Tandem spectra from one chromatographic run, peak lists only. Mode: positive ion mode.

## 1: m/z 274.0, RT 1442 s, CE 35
pico 80.9 intens. 22
pico 95.0 intens. 10
pico 108.8 intens. 15
pico 121.2 intens. 40
pico 122.9 intens. 14
pico 134.9 intens. 13
pico 149.2 intens. 40
pico 149.9 intens. 22
pico 161.2 intens. 23
pico 162.2 intens. 11
pico 163.2 intens. 31
pico 164.1 intens. 30
pico 171.8 intens. 10
pico 173.0 intens. 13
pico 175.0 intens. 10
pico 177.1 intens. 35
pico 178.2 intens. 21
pico 189.2 intens. 46
pico 190.2 intens. 9
pico 190.9 intens. 43
pico 199.1 intens. 16
pico 200.3 intens. 9
pico 203.2 intens. 77
pico 204.1 intens. 29
pico 210.9 intens. 8
pico 217.2 intens. 45
pico 218.5 intens. 20
pico 232.8 intens. 70
pico 239.9 intens. 16
pico 245.2 intens. 9
pico 246.1 intens. 30
pico 250.8 intens. 24
pico 255.1 intens. 100
pico 256.1 intens. 57
pico 257.3 intens. 20
pico 262.9 intens. 8

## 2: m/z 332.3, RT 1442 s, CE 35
pico 122.8 intens. 5
pico 124.1 intens. 3
pico 139.9 intens. 4
pico 141.0 intens. 5
pico 170.2 intens. 3
pico 189.9 intens. 2
pico 200.9 intens. 6
pico 220.0 intens. 3
pico 221.2 intens. 2
pico 222.2 intens. 2
pico 228.5 intens. 3
pico 244.0 intens. 4
pico 250.3 intens. 3
pico 253.9 intens. 10
pico 254.7 intens. 2
pico 255.9 intens. 7
pico 263.3 intens. 4
pico 269.0 intens. 9
pico 270.1 intens. 3
pico 271.7 intens. 3
pico 272.9 intens. 3
pico 274.5 intens. 4
pico 283.4 intens. 3
pico 285.9 intens. 10
pico 287.1 intens. 10
pico 288.0 intens. 5
pico 289.2 intens. 11
pico 290.8 intens. 46
pico 292.1 intens. 10
pico 296.1 intens. 15
pico 305.4 intens. 6
pico 308.8 intens. 2
pico 309.5 intens. 8
pico 313.7 intens. 100
pico 314.4 intens. 12
pico 323.0 intens. 7

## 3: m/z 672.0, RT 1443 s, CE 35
pico 307.0 intens. 25
pico 364.6 intens. 54
pico 429.3 intens. 20
pico 454.1 intens. 42
pico 455.0 intens. 27
pico 473.1 intens. 48
pico 503.4 intens. 78
pico 531.5 intens. 15
pico 574.4 intens. 35
pico 581.6 intens. 45
pico 623.7 intens. 23
pico 625.3 intens. 80
pico 626.8 intens. 25
pico 643.7 intens. 60
pico 653.4 intens. 94
pico 655.2 intens. 100

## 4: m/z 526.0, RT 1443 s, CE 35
pico 177.1 intens. 32
pico 178.8 intens. 10
pico 193.2 intens. 10
pico 223.1 intens. 24
pico 256.9 intens. 15
pico 264.9 intens. 8
pico 276.1 intens. 32
pico 283.2 intens. 42
pico 310.2 intens. 16
pico 315.1 intens. 23
pico 322.4 intens. 27
pico 323.3 intens. 22
pico 341.3 intens. 13
pico 342.2 intens. 51
pico 367.3 intens. 80
pico 385.3 intens. 30
pico 398.6 intens. 14
pico 421.2 intens. 8
pico 464.6 intens. 22
pico 480.8 intens. 49
pico 482.7 intens. 12
pico 484.7 intens. 38
pico 489.9 intens. 15
pico 494.9 intens. 26
pico 509.2 intens. 100
pico 523.5 intens. 32

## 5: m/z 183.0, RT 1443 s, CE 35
pico 104.9 intens. 2
pico 138.9 intens. 1
pico 141.8 intens. 100
pico 159.8 intens. 2
pico 165.0 intens. 3

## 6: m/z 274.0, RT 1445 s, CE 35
pico 95.0 intens. 28
pico 107.0 intens. 15
pico 121.1 intens. 14
pico 133.0 intens. 17
pico 135.1 intens. 20
pico 137.0 intens. 26
pico 137.9 intens. 10
pico 147.0 intens. 24
pico 149.0 intens. 28
pico 150.0 intens. 17
pico 161.0 intens. 12
pico 163.1 intens. 49
pico 169.9 intens. 11
pico 175.1 intens. 18
pico 177.2 intens. 28
pico 178.0 intens. 19
pico 184.9 intens. 11
pico 189.1 intens. 100
pico 191.0 intens. 32
pico 199.1 intens. 10
pico 200.2 intens. 14
pico 201.0 intens. 11
pico 202.0 intens. 11
pico 203.1 intens. 44
pico 204.3 intens. 30
pico 211.1 intens. 14
pico 217.2 intens. 66
pico 229.1 intens. 20
pico 231.2 intens. 16
pico 232.8 intens. 49
pico 238.5 intens. 10
pico 245.2 intens. 21
pico 246.2 intens. 11
pico 255.6 intens. 60
pico 256.3 intens. 65
pico 257.9 intens. 26

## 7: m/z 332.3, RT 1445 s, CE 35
pico 99.7 intens. 2
pico 111.1 intens. 2
pico 116.0 intens. 4
pico 121.0 intens. 6
pico 137.0 intens. 10
pico 148.2 intens. 7
pico 170.7 intens. 3
pico 190.9 intens. 5
pico 198.1 intens. 10
pico 205.6 intens. 2
pico 221.1 intens. 2
pico 252.1 intens. 3
pico 255.9 intens. 33
pico 270.8 intens. 6
pico 273.2 intens. 2
pico 278.2 intens. 7
pico 283.7 intens. 6
pico 286.3 intens. 5
pico 288.4 intens. 5
pico 290.8 intens. 15
pico 292.0 intens. 3
pico 294.8 intens. 4
pico 296.4 intens. 4
pico 304.1 intens. 2
pico 305.2 intens. 9
pico 308.5 intens. 4
pico 311.5 intens. 4
pico 314.0 intens. 100
pico 315.1 intens. 11
pico 317.1 intens. 2
pico 323.8 intens. 22

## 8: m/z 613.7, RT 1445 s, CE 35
pico 177.1 intens. 17
pico 222.9 intens. 23
pico 283.2 intens. 27
pico 305.6 intens. 74
pico 307.4 intens. 87
pico 308.5 intens. 61
pico 322.9 intens. 20
pico 331.3 intens. 9
pico 349.4 intens. 39
pico 353.2 intens. 25
pico 355.2 intens. 24
pico 358.3 intens. 17
pico 369.5 intens. 34
pico 397.1 intens. 49
pico 415.4 intens. 54
pico 427.7 intens. 17
pico 455.4 intens. 50
pico 473.4 intens. 22
pico 508.0 intens. 35
pico 511.2 intens. 37
pico 543.3 intens. 17
pico 570.1 intens. 47
pico 572.2 intens. 91
pico 595.9 intens. 100
pico 596.6 intens. 16
pico 602.8 intens. 53

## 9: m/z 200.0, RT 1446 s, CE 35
pico 68.9 intens. 2
pico 83.9 intens. 1
pico 86.0 intens. 2
pico 92.9 intens. 2
pico 93.9 intens. 2
pico 96.9 intens. 1
pico 97.9 intens. 2
pico 100.2 intens. 1
pico 109.0 intens. 1
pico 114.8 intens. 1
pico 122.3 intens. 1
pico 126.1 intens. 1
pico 129.1 intens. 2
pico 156.7 intens. 1
pico 158.9 intens. 100
pico 176.7 intens. 2
pico 181.7 intens. 12

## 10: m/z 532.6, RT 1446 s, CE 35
pico 174.7 intens. 2
pico 177.1 intens. 4
pico 268.5 intens. 2
pico 275.4 intens. 3
pico 280.6 intens. 4
pico 282.3 intens. 100
pico 283.5 intens. 24
pico 306.7 intens. 5
pico 307.4 intens. 11
pico 309.5 intens. 3
pico 351.4 intens. 5
pico 354.0 intens. 4
pico 370.9 intens. 4
pico 385.4 intens. 2
pico 400.8 intens. 2
pico 433.0 intens. 3
pico 459.5 intens. 3
pico 473.9 intens. 3
pico 487.2 intens. 7
pico 488.9 intens. 3
pico 489.9 intens. 2
pico 491.5 intens. 3
pico 504.5 intens. 4
pico 514.1 intens. 12
pico 515.4 intens. 12
pico 516.7 intens. 3
pico 532.9 intens. 7

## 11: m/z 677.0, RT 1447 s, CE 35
pico 336.3 intens. 21
pico 635.5 intens. 18
pico 640.8 intens. 16
pico 659.4 intens. 13
pico 665.1 intens. 13
pico 676.7 intens. 100

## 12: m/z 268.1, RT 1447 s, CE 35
pico 93.0 intens. 4
pico 95.0 intens. 7
pico 98.2 intens. 3
pico 105.0 intens. 3
pico 117.2 intens. 6
pico 133.8 intens. 3
pico 135.8 intens. 5
pico 141.7 intens. 3
pico 149.0 intens. 5
pico 167.1 intens. 2
pico 183.3 intens. 4
pico 185.2 intens. 2
pico 186.0 intens. 5
pico 189.0 intens. 2
pico 189.7 intens. 3
pico 196.1 intens. 5
pico 196.9 intens. 5
pico 204.2 intens. 3
pico 207.2 intens. 2
pico 208.1 intens. 3
pico 210.5 intens. 4
pico 212.0 intens. 64
pico 221.8 intens. 8
pico 223.0 intens. 7
pico 225.1 intens. 16
pico 227.0 intens. 70
pico 231.4 intens. 2
pico 235.2 intens. 2
pico 236.2 intens. 2
pico 240.2 intens. 2
pico 241.1 intens. 4
pico 250.0 intens. 100
pico 251.1 intens. 7
pico 252.1 intens. 7
pico 253.1 intens. 8
pico 268.2 intens. 5

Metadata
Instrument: LTQ-FT (Thermo Fisher Scientific)
This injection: blank or medium control
Data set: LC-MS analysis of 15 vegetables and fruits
